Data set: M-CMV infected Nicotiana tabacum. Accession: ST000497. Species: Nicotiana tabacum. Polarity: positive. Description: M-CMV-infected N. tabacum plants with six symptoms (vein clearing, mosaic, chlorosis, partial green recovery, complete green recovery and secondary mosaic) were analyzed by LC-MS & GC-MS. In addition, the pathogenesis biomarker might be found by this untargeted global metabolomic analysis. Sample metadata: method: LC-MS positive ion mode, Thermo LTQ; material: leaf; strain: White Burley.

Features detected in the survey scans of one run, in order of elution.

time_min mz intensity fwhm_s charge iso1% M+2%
0.94 269.1 1.1e4 2 1 31 -
0.94 234.1 1.1e4 13 - - -
0.95 396.0 2.4e4 2 1 31 -
0.95 191.0 1.6e4 2 - - -
0.96 235.1 1.8e4 2 - - -
0.96 477.4 1.6e4 2 1 23 14
0.96 220.1 4.8e4 2 1 22 -
0.96 91.0 3.1e4 32 - - -
0.96 233.2 2.0e4 2 - - -
0.97 300.1 2.2e4 3 - - -
0.97 446.2 1.3e4 3 1 30 -
0.98 484.3 2.2e4 2 1 19 18
0.98 162.2 1.4e4 7 - - -
0.98 122.1 1.2e4 9 - - -
0.99 219.1 5.4e4 3 - - -
0.99 208.1 2.2e4 4 - - -
0.99 274.2 1.0e4 3 - - -
0.99 174.1 4.2e4 3 - - -
0.99 139.0 4.0e4 2 - - -
0.99 86.0 2.5e4 2 - - -
0.99 217.1 2.1e4 3 - - -
1.00 278.4 2.5e4 5 - - -
1.00 346.1 1.6e4 2 - - -
1.00 662.2 1.2e4 3 1 29 -
1.02 192.2 4.4e4 2 - - -
1.02 189.1 3.8e4 6 - - -
1.02 194.1 1.0e4 6 - - -
1.05 128.1 2.7e4 2 - - -
1.05 238.1 2.8e4 3 1 22 -
1.05 196.0 1.2e4 13 - - -
1.06 206.2 5.4e4 2 - - -
1.06 427.0 3.3e4 2 1 25 10
1.07 245.2 1.8e4 2 - - -
1.07 222.0 1.6e4 3 - - -
1.07 297.1 1.1e4 3 - - -
1.07 390.1 9.9e3 2 - - -
1.08 448.0 2.3e4 2 1 38 -
1.08 243.1 2.1e4 2 - - -
1.08 357.1 1.0e4 3 - - -
1.08 316.2 1.0e4 2 - - -
1.09 321.9 1.1e4 2 - - -
1.10 228.1 1.7e4 2 - - -
1.11 661.8 4.2e4 2 1 17 16
1.11 107.1 2.8e4 3 - - -
1.11 430.6 2.5e4 2 - - -
1.11 226.1 2.5e4 2 - - -
1.11 175.1 2.2e4 3 - - -
1.11 214.1 1.1e4 4 - - -
1.12 510.0 3.7e4 2 1 26 25
1.12 263.2 2.7e4 2 - - -
1.12 402.7 2.1e4 3 - - -
1.12 432.0 1.7e4 2 1 30 -
1.12 513.1 1.3e4 3 - - -
1.12 608.1 1.2e4 2 1 29 -
1.12 431.0 3.0e4 3 - - -
1.12 657.3 1.3e4 2 - - -
1.12 301.3 1.2e4 2 - - -
1.12 358.1 1.0e4 3 - - -
1.13 114.1 3.3e4 2 - - -
1.13 411.4 2.9e4 4 1 36 -
1.14 215.2 4.1e4 2 - - -
1.14 230.3 1.1e4 3 - - -
1.14 229.2 2.5e4 3 - - -
1.14 103.0 1.6e4 5 - - -
1.14 518.2 1.3e4 2 - - -
1.14 177.1 1.1e4 3 - - -
1.15 119.0 2.6e4 2 - - -
1.15 231.2 2.2e4 3 - - -
1.15 344.2 1.6e4 2 1 33 -
1.16 589.1 3.6e4 2 1 35 -
1.16 106.1 2.7e4 2 - - -
1.16 258.3 1.6e4 2 - - -
1.16 314.2 1.3e4 3 - - -
1.17 323.3 4.1e4 2 - - -
1.17 235.9 3.3e4 3 - - -
1.17 423.2 3.1e4 2 1 28 -
1.17 190.1 2.5e4 3 - - -
1.17 132.2 2.4e4 3 - - -
1.17 591.0 1.9e4 2 - - -
1.17 543.0 1.2e4 3 - - -
1.17 227.2 1.2e4 2 - - -
1.17 247.1 1.2e4 4 - - -
1.17 286.3 1.6e4 5 - - -
1.17 360.3 1.4e4 7 - - -
1.17 220.2 1.4e4 2 - - -
1.17 363.2 1.3e4 3 - - -
1.17 638.3 1.1e4 1 - - -
1.18 196.0 1.9e4 4 - - -
1.18 209.3 1.6e4 3 - - -
1.18 232.1 1.0e4 4 - - -
1.19 137.1 1.1e4 10 - - -
1.20 323.9 5.5e4 6 - - -
1.21 80.2 1.7e4 5 - - -
1.21 354.9 3.6e4 2 1 16 -
1.21 401.4 3.1e4 1 - - -
1.21 238.6 2.4e4 5 - - -
1.21 402.0 1.8e4 2 1 42 -
1.21 362.0 1.5e4 3 - - -
1.21 600.2 1.0e4 3 1 60 -
1.22 194.0 3.3e4 5 - - -
1.22 423.1 2.4e4 2 - - -
1.22 632.8 1.0e4 3 - - -
1.24 197.3 1.1e4 4 - - -
1.24 441.0 4.0e4 7 1 31 -
1.24 174.1 1.9e4 2 - - -
1.24 110.4 1.3e4 6 - - -
1.24 535.7 1.2e4 3 - - -
1.24 301.1 1.1e4 3 - - -
1.25 144.1 5.2e4 2 - - -
1.25 170.1 4.9e4 2 - - -
1.25 406.4 1.9e4 4 - - -
1.25 92.1 1.5e4 4 - - -
1.26 215.1 5.3e4 6 - - -
1.26 224.8 4.5e4 3 1 19 -
1.26 258.9 2.5e4 2 - - -
1.26 110.9 2.5e4 6 - - -
1.26 363.9 1.9e4 2 1 24 -
1.26 450.1 1.2e4 2 - - -
1.26 139.2 3.7e4 2 - - -
1.26 190.2 2.6e4 3 - - -
1.26 352.2 1.7e4 1 - - -
1.26 874.8 1.3e4 2 - - -
1.26 615.1 1.3e4 5 1 33 -
1.27 401.7 4.6e4 2 - - -
1.27 406.9 3.4e4 5 - - -
1.27 436.1 2.1e4 5 - - -
1.27 292.2 2.0e4 3 - - -
1.27 400.9 1.7e4 4 - - -
1.27 409.1 1.2e4 4 - - -
1.27 630.7 1.1e4 2 1 50 -
1.27 522.2 2.4e4 3 1 29 12
1.27 316.1 1.7e4 3 - - -
1.27 237.0 1.7e4 3 - - -
1.27 214.2 1.6e4 2 - - -
1.27 486.4 1.3e4 7 - - -
1.28 160.2 3.5e4 5 - - -
1.28 230.2 1.7e4 2 - - -
1.28 346.3 1.4e4 2 - - -
1.28 297.3 1.2e4 1 - - -
1.28 146.2 1.0e4 6 - - -
1.29 227.1 2.2e4 3 - - -
1.29 241.2 1.6e4 16 - - -
1.29 247.2 1.1e4 5 - - -
1.29 240.1 1.1e4 3 - - -
1.29 344.2 1.0e4 2 - - -
1.30 200.1 2.5e4 2 - - -
1.30 482.4 1.2e4 2 1 38 28
1.30 340.9 2.2e4 1 1 29 -
1.30 245.2 1.8e4 2 - - -
1.31 338.9 4.3e4 2 - - -
1.31 321.1 2.6e4 2 - - -
1.31 360.3 1.2e4 3 - - -
1.31 235.0 1.1e4 5 - - -
1.31 296.1 1.1e4 6 - - -
1.31 383.9 1.0e4 2 - - -
1.31 218.1 1.0e4 2 - - -
1.31 266.1 1.0e4 6 - - -
1.31 366.0 4.1e4 1 - - -
1.31 322.0 2.5e4 2 - - -
1.32 290.0 3.2e4 2 - - -
1.32 107.0 3.1e4 2 - - -
1.32 234.0 1.8e4 3 - - -
1.32 291.2 1.1e4 3 - - -
1.32 219.2 1.0e4 2 - - -
1.33 221.2 2.7e4 2 - - -
1.33 214.2 2.5e4 2 - - -
1.33 288.1 2.3e4 2 - - -
1.33 129.1 1.6e4 12 - - -
1.33 425.3 1.1e4 2 - - -
1.33 228.1 1.0e4 3 - - -
1.33 259.2 3.9e4 3 1 20 -
1.34 274.1 4.3e4 2 1 30 -
1.34 325.0 1.5e4 3 - - -
1.34 261.2 1.2e4 3 - - -
1.35 249.2 5.6e4 2 1 19 -
1.35 315.0 1.8e4 2 - - -
1.35 244.1 1.6e4 2 - - -
1.35 312.2 1.2e4 2 - - -
1.35 528.0 1.2e4 2 - - -
1.35 416.1 3.6e4 2 1 33 -
1.35 121.1 3.4e4 2 - - -
1.35 477.1 2.3e4 2 1 50 -
1.35 330.2 1.6e4 2 - - -
1.35 232.2 1.4e4 2 - - -
1.35 317.2 1.2e4 3 - - -
1.35 269.2 1.0e4 2 - - -
1.36 270.2 3.7e4 2 - - -
1.36 366.5 2.4e4 2 - - -
1.36 208.2 1.9e4 3 - - -
1.36 318.1 1.8e4 2 - - -
1.36 82.9 1.6e4 10 - - -
1.36 464.1 1.4e4 2 - - -
1.36 319.2 1.4e4 3 - - -
1.36 794.1 1.3e4 2 1 40 -
1.36 612.2 1.1e4 2 - - -
1.37 378.1 3.0e4 2 1 34 -
1.37 363.1 2.7e4 3 - - -
1.37 189.2 1.9e4 2 - - -
1.37 95.3 1.3e4 3 - - -
1.37 209.3 1.3e4 4 - - -
